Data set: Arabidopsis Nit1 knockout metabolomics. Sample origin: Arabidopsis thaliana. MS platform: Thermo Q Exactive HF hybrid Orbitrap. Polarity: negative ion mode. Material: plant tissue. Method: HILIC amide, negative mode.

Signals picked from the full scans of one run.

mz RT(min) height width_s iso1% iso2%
384.936 7.59 6.6e5 3 - -
384.080 7.59 3.8e5 4 - -
346.019 7.59 3.3e5 4 - -
505.033 7.59 2.6e5 4 - -
116.071 7.60 9.3e5 2 - -
338.074 7.60 3.0e5 3 - -
91.002 7.61 1.7e6 7 - -
223.028 7.61 4.3e5 4 - -
231.048 7.61 3.9e5 4 - -
182.043 7.61 3.2e5 3 - -
506.025 7.61 2.7e5 6 - -
332.982 7.61 2.7e5 5 - -
343.125 7.62 3.2e6 3 16 -
217.033 7.62 2.2e6 4 - -
297.119 7.62 2.0e6 4 13 -
85.028 7.62 1.7e6 6 - -
181.071 7.62 1.6e6 4 - -
504.029 7.62 1.5e6 5 - -
116.071 7.62 1.3e6 3 - -
296.135 7.62 1.1e6 3 - -
243.012 7.62 1.1e6 5 - -
278.032 7.62 1.1e6 6 10 -
294.120 7.62 9.5e5 2 - -
95.013 7.62 8.7e5 4 - -
125.023 7.62 6.3e5 5 - -
196.022 7.62 6.3e5 5 - -
83.013 7.62 5.0e5 3 - -
341.109 7.62 4.2e5 5 - -
178.047 7.62 2.6e5 4 - -
97.028 7.62 2.6e5 4 - -
131.034 7.63 3.2e6 6 - -
114.055 7.63 7.0e5 5 - -
73.028 7.63 5.1e5 3 - -
102.018 7.63 3.1e5 2 - -
168.033 7.63 2.8e6 3 - -
309.113 7.63 2.0e6 3 13 -
133.050 7.63 1.8e6 3 - -
146.045 7.63 1.5e6 3 - -
160.061 7.63 1.2e6 3 - -
326.110 7.63 1.0e6 2 - -
304.068 7.63 8.6e5 4 - -
158.045 7.63 7.8e5 5 - -
390.054 7.63 6.7e5 3 - -
207.051 7.63 6.6e5 7 - -
293.099 7.63 6.4e5 2 - -
401.112 7.63 4.4e5 3 - -
321.081 7.63 4.1e5 5 - -
301.060 7.63 3.9e5 2 - -
193.053 7.63 3.6e5 2 - -
126.019 7.63 3.3e5 5 - -
351.156 7.63 3.2e5 6 - -
253.057 7.63 2.5e5 3 - -
109.010 7.63 2.5e5 3 - -
422.026 7.64 2.4e6 3 16 16
188.056 7.64 2.3e6 4 10 -
172.097 7.64 1.6e6 4 - -
195.033 7.64 1.5e6 4 - -
182.991 7.64 1.3e6 6 - -
174.016 7.64 1.2e6 3 - -
106.980 7.64 1.2e6 3 - -
341.073 7.64 1.1e6 3 - -
361.067 7.64 9.8e5 2 26 -
313.130 7.64 9.2e5 3 - -
447.172 7.64 7.7e5 3 - -
315.094 7.64 6.8e5 2 - -
177.076 7.64 6.3e5 2 - -
338.110 7.64 6.0e5 3 36 -
194.048 7.64 5.9e5 3 - -
72.992 7.64 5.3e5 2 - -
219.051 7.64 5.1e5 4 - -
209.049 7.64 4.5e5 3 - -
204.087 7.64 3.4e5 2 - -
132.029 7.64 3.4e5 5 - -
370.064 7.64 3.4e5 1 - -
174.390 7.64 3.1e5 1 - -
189.996 7.64 3.0e5 5 - -
403.146 7.64 2.8e5 2 - -
177.886 7.64 2.7e5 3 - -
373.136 7.64 2.7e5 5 - -
87.008 7.65 3.7e6 4 - -
295.067 7.65 2.4e6 3 10 -
173.045 7.65 7.9e5 5 - -
144.029 7.65 6.6e5 4 - -
216.051 7.65 5.9e5 3 - -
189.076 7.65 5.1e5 3 - -
355.089 7.65 4.4e5 3 - -
303.036 7.65 4.0e5 5 - -
297.047 7.65 3.6e5 3 - -
175.662 7.65 3.4e5 2 - -
158.082 7.65 2.8e5 3 - -
291.036 7.65 2.6e5 2 - -
145.013 7.65 3.1e6 3 - -
325.078 7.65 3.1e6 3 18 -
238.036 7.65 2.1e6 3 - -
122.024 7.65 2.0e6 3 - -
193.035 7.65 1.5e6 3 - -
351.057 7.65 1.1e6 3 - -
167.020 7.65 8.6e5 3 - -
142.050 7.65 6.2e5 3 - -
357.083 7.65 5.3e5 3 - -
216.087 7.65 3.8e5 2 - -
339.094 7.65 3.8e5 3 - -
144.066 7.65 3.2e5 3 - -
133.436 7.65 2.5e5 2 - -
309.047 7.66 3.4e6 2 12 -
129.018 7.66 2.1e6 4 - -
193.071 7.66 7.8e5 4 - -
95.013 7.66 5.1e5 3 - -
260.003 7.66 4.9e5 3 - -
120.995 7.66 4.6e5 6 - -
215.032 7.67 2.3e6 4 - -
360.114 7.67 1.3e6 3 - -
146.965 7.67 8.1e5 2 - -
217.029 7.67 7.1e5 3 - -
165.040 7.67 5.7e5 6 - -
238.020 7.67 4.2e5 2 - -
117.018 7.67 4.0e5 6 - -
174.040 7.67 3.7e5 3 - -
122.975 7.67 3.4e5 3 - -
361.055 7.67 2.5e5 3 - -
359.120 7.68 2.6e6 4 - -
254.015 7.68 6.7e5 5 - -
389.130 7.68 5.9e5 3 - -
222.983 7.68 3.1e5 4 - -
162.040 7.68 2.1e6 2 - -
177.040 7.68 1.8e6 4 - -
245.043 7.68 1.6e6 3 - -
234.023 7.68 1.1e6 5 14 -
467.167 7.68 7.8e5 3 - -
247.040 7.68 5.1e5 2 - -
233.080 7.68 4.8e5 2 - -
316.088 7.68 3.9e5 1 - -
159.029 7.68 3.5e5 3 - -
395.096 7.68 3.5e5 2 - -
209.066 7.69 2.7e6 3 8 -
302.073 7.69 2.2e6 2 - -
239.059 7.69 1.4e6 7 6 -
267.055 7.69 1.1e6 4 14 -
133.040 7.69 9.4e5 5 - -
299.099 7.69 7.6e5 6 - -
201.088 7.69 2.9e5 3 - -
403.052 7.69 2.5e5 5 - -
373.099 7.70 2.9e5 2 - -
382.101 7.71 6.5e5 2 15 -
132.066 7.72 1.1e6 3 - -
309.120 7.73 9.3e5 6 14 2
500.142 7.73 3.2e5 2 29 -
563.138 7.73 2.5e5 2 - -
203.067 7.74 4.7e5 2 - -
260.024 7.75 4.5e5 3 16 -
89.023 7.75 1.5e6 9 - -
154.998 7.75 6.8e5 5 7 -
103.003 7.75 5.3e5 3 - -
215.019 7.75 3.7e5 4 8 -
112.987 7.75 2.8e5 2 - -
217.992 7.76 1.6e6 17 6 -
289.018 7.76 6.7e5 15 - -
304.068 7.76 4.2e5 3 17 -
176.002 7.76 2.8e5 2 - -
103.003 7.78 5.8e5 4 - -
75.007 7.78 3.6e5 2 - -
119.034 7.79 2.8e6 4 5 -
205.035 7.79 2.1e6 4 10 -
88.039 7.79 1.0e6 2 - -
349.089 7.79 3.7e5 1 - -
380.084 7.79 2.6e5 2 - -
91.002 7.80 2.1e6 15 - -
252.055 7.81 2.8e5 2 - -
261.073 7.82 3.2e5 2 - -
343.125 7.82 4.8e5 3 18 -
162.022 7.82 4.3e5 2 - -
314.089 7.82 2.5e5 2 21 -
360.115 7.83 4.5e5 3 15 -
297.119 7.83 2.9e5 5 - -
374.094 7.83 2.7e5 3 - -
112.985 7.85 7.7e5 2 - -
133.049 7.85 5.9e5 2 17 -
193.035 7.85 3.7e5 3 - -
132.066 7.85 2.9e5 3 - -
254.067 7.85 2.8e5 2 - -
119.034 7.86 1.2e6 3 - -
175.060 7.86 3.2e6 3 7 -
133.049 7.86 1.7e6 2 6 -
173.008 7.86 1.1e6 2 - -
111.008 7.86 2.5e5 3 - -
174.040 7.87 2.9e6 4 6 -
353.099 7.87 4.7e5 2 18 -
115.039 7.87 2.7e5 4 - -
237.091 7.88 5.1e5 3 - -
506.152 7.88 3.9e5 3 26 -
523.143 7.88 3.5e5 3 22 -
594.169 7.88 2.9e5 3 29 -
337.078 7.89 5.7e5 3 16 -
281.088 7.89 4.9e5 2 - -
245.114 7.89 3.2e5 3 - -
344.084 7.90 3.5e5 2 - -
155.045 7.90 2.9e5 2 - -
201.051 7.91 6.5e5 2 - -
133.008 7.91 5.0e5 2 - -
486.158 7.91 3.2e5 2 - -
